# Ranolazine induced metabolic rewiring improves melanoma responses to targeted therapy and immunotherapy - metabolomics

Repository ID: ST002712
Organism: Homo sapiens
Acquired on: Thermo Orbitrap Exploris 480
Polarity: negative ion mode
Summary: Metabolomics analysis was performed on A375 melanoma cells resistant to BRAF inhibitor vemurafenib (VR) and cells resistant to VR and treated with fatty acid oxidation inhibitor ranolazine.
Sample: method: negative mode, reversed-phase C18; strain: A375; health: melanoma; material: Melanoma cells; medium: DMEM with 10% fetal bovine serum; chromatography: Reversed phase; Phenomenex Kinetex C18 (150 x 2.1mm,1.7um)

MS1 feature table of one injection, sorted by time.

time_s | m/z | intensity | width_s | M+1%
120 | 145.963 | 2.0e5 | 8 | -
120 | 447.170 | 1.3e5 | 1 | -
120 | 375.276 | 1.2e5 | 5 | -
120 | 520.394 | 1.2e5 | 3 | -
120 | 269.176 | 9.5e4 | 5 | -
120 | 306.196 | 9.2e4 | 2 | -
120 | 241.217 | 9.1e4 | 3 | -
120 | 473.239 | 9.1e4 | 5 | -
120 | 421.299 | 8.9e4 | 2 | -
120 | 525.201 | 8.7e4 | 2 | -
120 | 655.386 | 8.1e4 | 2 | -
120 | 371.084 | 7.5e4 | 5 | -
120 | 457.245 | 6.7e4 | 6 | -
120 | 419.151 | 5.8e5 | 2 | -
120 | 323.190 | 2.4e5 | 1 | -
120 | 377.299 | 1.7e5 | 5 | -
120 | 441.253 | 6.8e5 | 1 | -
120 | 367.216 | 6.0e5 | 2 | -
120 | 299.186 | 5.4e5 | 2 | -
120 | 485.279 | 5.3e5 | 1 | -
120 | 329.197 | 4.4e5 | 2 | -
120 | 329.233 | 2.7e5 | 3 | -
121 | 509.288 | 6.1e5 | 1 | -
121 | 251.092 | 5.3e5 | 2 | -
121 | 104.540 | 4.8e5 | 2 | -
121 | 128.010 | 3.7e5 | 3 | -
121 | 269.212 | 2.5e5 | 2 | -
121 | 415.234 | 6.5e5 | 2 | -
121 | 407.187 | 6.2e5 | 2 | 41
121 | 729.386 | 3.8e5 | 2 | -
121 | 913.581 | 3.8e5 | 9 | -
121 | 535.234 | 3.7e5 | 1 | -
121 | 761.281 | 3.6e5 | 2 | -
121 | 285.083 | 3.4e5 | 3 | -
121 | 515.265 | 2.6e5 | 2 | -
121 | 371.138 | 2.5e5 | 11 | -
121 | 357.134 | 5.2e5 | 2 | -
121 | 705.295 | 4.8e5 | 2 | -
121 | 177.092 | 4.7e5 | 2 | -
121 | 421.263 | 4.5e5 | 3 | -
